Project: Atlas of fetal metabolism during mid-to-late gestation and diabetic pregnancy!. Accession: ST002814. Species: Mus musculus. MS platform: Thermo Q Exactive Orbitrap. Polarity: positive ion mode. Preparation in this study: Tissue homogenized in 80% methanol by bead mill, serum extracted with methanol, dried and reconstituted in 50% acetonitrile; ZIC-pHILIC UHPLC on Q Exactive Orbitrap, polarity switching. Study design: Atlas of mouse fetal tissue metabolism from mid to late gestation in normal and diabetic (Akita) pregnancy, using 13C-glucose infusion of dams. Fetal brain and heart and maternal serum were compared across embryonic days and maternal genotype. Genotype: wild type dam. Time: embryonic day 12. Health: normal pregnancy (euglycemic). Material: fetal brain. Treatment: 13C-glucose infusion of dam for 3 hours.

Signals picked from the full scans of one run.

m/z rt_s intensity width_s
780.7991 1095 1.9e4 24
216.0655 1095 1.8e4 69
990.7540 1095 1.7e4 24
948.7613 1095 1.7e4 21
844.7724 1095 1.3e4 24
927.2824 1095 1.2e4 21
706.3374 1095 1.2e4 21
917.7634 1095 1.1e4 21
749.7986 1095 1.1e4 17
581.8356 1095 1.1e4 20
633.3460 1095 1.0e4 21
517.8625 1095 9.5e3 23
790.3188 1095 9.4e3 17
686.3275 1095 8.4e3 13
770.3100 1095 7.9e3 21
658.7699 1095 7.5e3 20
644.3363 1095 6.6e3 17
219.0981 1095 6.4e3 27
402.8805 1098 1.5e5 34
632.8445 1098 1.4e5 34
716.8264 1098 1.4e5 27
548.8626 1098 1.4e5 34
486.8625 1098 1.1e5 34
464.8806 1098 1.0e5 34
380.8728 1098 9.3e4 34
424.8624 1098 9.0e4 34
610.8627 1098 8.5e4 34
570.8444 1098 8.1e4 34
654.8263 1098 7.5e4 34
674.8355 1098 6.9e4 27
968.7729 1098 5.6e4 27
663.8446 1098 5.2e4 27
256.0577 1098 4.9e4 31
738.8082 1098 4.7e4 27
778.8266 1098 4.6e4 31
822.7900 1098 4.0e4 27
853.7905 1098 3.8e4 27
601.8444 1098 3.6e4 31
906.7725 1098 3.3e4 27
895.7816 1098 3.3e4 24
168.9204 1098 3.2e4 21
180.9633 1098 3.1e4 55
212.0321 1098 3.0e4 31
228.9501 1098 2.9e4 65
937.7731 1098 2.8e4 27
168.9380 1098 2.7e4 24
831.8085 1098 2.5e4 27
168.9393 1098 2.4e4 14
530.8279 1098 2.1e4 34
864.7806 1098 2.1e4 21
166.9742 1098 1.8e4 27
760.7901 1098 1.6e4 31
843.3020 1098 1.3e4 21
782.7725 1098 1.2e4 37
928.7539 1098 1.2e4 27
957.7830 1098 1.1e4 17
234.9044 1098 1.1e4 20
707.8081 1098 1.0e4 27
885.2923 1098 1.0e4 21
896.2832 1098 9.5e3 17
720.7716 1098 9.3e3 34
875.7727 1098 8.7e3 17
211.9510 1098 8.7e3 14
622.3553 1098 8.4e3 24
791.7903 1098 7.7e3 17
118.0054 1098 7.1e3 65
314.9013 1098 6.9e3 24
70.3156 1098 6.2e3 21
79.6469 1098 5.8e3 21
340.8803 1101 2.1e5 34
212.9349 1101 2.0e5 24
252.9271 1101 1.5e5 24
694.8445 1101 7.3e4 34
442.8988 1101 7.2e4 27
128.9136 1101 6.4e4 14
140.9709 1101 6.3e4 72
208.9377 1101 6.0e4 24
105.0423 1101 5.1e4 31
128.9583 1101 4.5e4 21
147.9975 1101 4.1e4 27
128.9703 1101 3.7e4 27
116.0817 1101 2.1e4 44
184.9606 1101 2.0e4 65
257.0983 1101 2.0e4 34
128.9469 1101 1.8e4 24
143.9842 1101 1.6e4 41
128.9600 1101 1.6e4 21
405.1977 1101 1.5e4 113
128.9327 1101 1.3e4 27
528.8534 1101 1.2e4 24
854.2920 1101 1.1e4 21
186.9559 1101 1.0e4 20
82.0266 1101 5.9e3 17
385.1451 1101 5.7e3 34
128.9918 1105 5.2e4 27
128.9351 1105 3.0e4 21
169.0032 1105 2.1e4 24
104.0083 1105 1.7e4 27
892.7770 1105 1.7e4 21
808.7957 1105 1.7e4 17
819.7857 1105 1.5e4 14
168.9517 1105 1.3e4 24
128.9454 1105 1.1e4 27
816.7823 1108 2.4e4 14
682.8227 1108 2.1e4 14
724.8136 1108 2.1e4 14
128.9155 1108 2.0e4 27
766.8044 1108 1.9e4 14
212.1304 1108 1.7e4 21
640.8313 1108 1.6e4 14
168.9229 1108 1.5e4 24
671.8307 1108 1.4e4 14
735.8037 1108 1.3e4 14
165.0115 1108 1.3e4 31
609.8310 1108 1.1e4 14
312.8905 1112 1.4e5 17
290.8828 1112 1.0e5 17
334.8723 1112 9.3e4 17
542.8548 1112 6.3e4 14
396.8726 1112 6.2e4 17
356.8541 1112 4.8e4 14
648.8184 1112 4.0e4 10
732.8006 1112 3.5e4 10
564.8367 1112 3.5e4 14
418.8546 1112 3.1e4 14
396.8468 1112 2.9e4 17
480.8545 1112 2.8e4 14
502.8363 1112 2.8e4 14
670.8005 1112 2.4e4 14
144.9458 1112 2.1e4 24
462.8182 1112 2.0e4 10
626.8364 1112 2.0e4 14
458.8725 1112 1.9e4 14
84.9115 1112 1.8e4 34
228.9089 1115 6.5e4 20
290.9088 1115 6.2e4 20
186.9173 1115 4.6e4 20
558.8284 1115 4.2e4 14
374.8907 1115 3.9e4 21
268.9009 1115 3.2e4 17
372.8280 1115 2.7e4 14
224.9115 1115 1.8e4 20
252.8887 1115 1.6e4 14
222.9163 1115 1.5e4 20
228.0058 1115 1.2e4 48
212.0532 1115 1.1e4 20
86.9088 1115 8.8e3 17
112.9797 1115 8.3e3 17
266.8644 1119 1.9e5 20
328.8644 1119 1.0e5 17
306.8567 1119 6.0e4 17
350.8463 1119 5.8e4 17
574.8024 1119 4.3e4 13
412.8464 1119 4.0e4 14
268.8624 1119 2.6e4 20
390.8646 1119 2.5e4 20
144.9210 1119 2.1e4 27
512.8023 1119 1.6e4 17
144.9222 1119 1.5e4 14
284.8748 1119 1.5e4 17
144.9318 1119 1.1e4 20
144.9198 1119 8.5e3 17
185.1166 1119 5.6e3 24
202.8912 1122 8.1e4 31
322.8307 1122 4.8e4 24
366.8203 1122 4.6e4 21
428.8205 1122 4.4e4 21
612.7579 1122 3.1e4 13
156.9449 1122 2.5e4 41
712.7135 1122 2.4e4 17
144.9729 1122 2.1e4 31
528.7762 1122 1.9e4 24
490.8206 1122 1.8e4 24
368.8180 1122 1.2e4 20
200.9345 1122 1.0e4 45
240.8854 1122 7.4e3 31
244.8826 1125 7.9e4 27
306.8827 1125 7.7e4 27
590.7764 1125 4.7e4 27
628.7322 1125 3.5e4 24
160.9541 1125 2.4e4 13
728.6880 1125 2.3e4 34
272.0317 1125 2.3e4 38
690.7314 1125 1.7e4 24
404.7759 1125 1.4e4 24
630.7308 1125 1.4e4 14
466.7761 1125 1.3e4 24
592.7746 1125 1.3e4 17
308.8804 1125 1.3e4 31
730.6864 1125 1.2e4 27
812.6692 1125 1.2e4 24
144.8795 1125 1.1e4 20
160.9148 1125 1.1e4 14
212.0727 1125 1.0e4 27
667.7185 1125 9.7e3 21
78.9745 1125 7.6e3 17
122.9453 1129 2.0e5 34
80.9541 1129 6.4e4 34
382.7941 1129 6.2e4 27
284.8364 1129 4.9e4 31
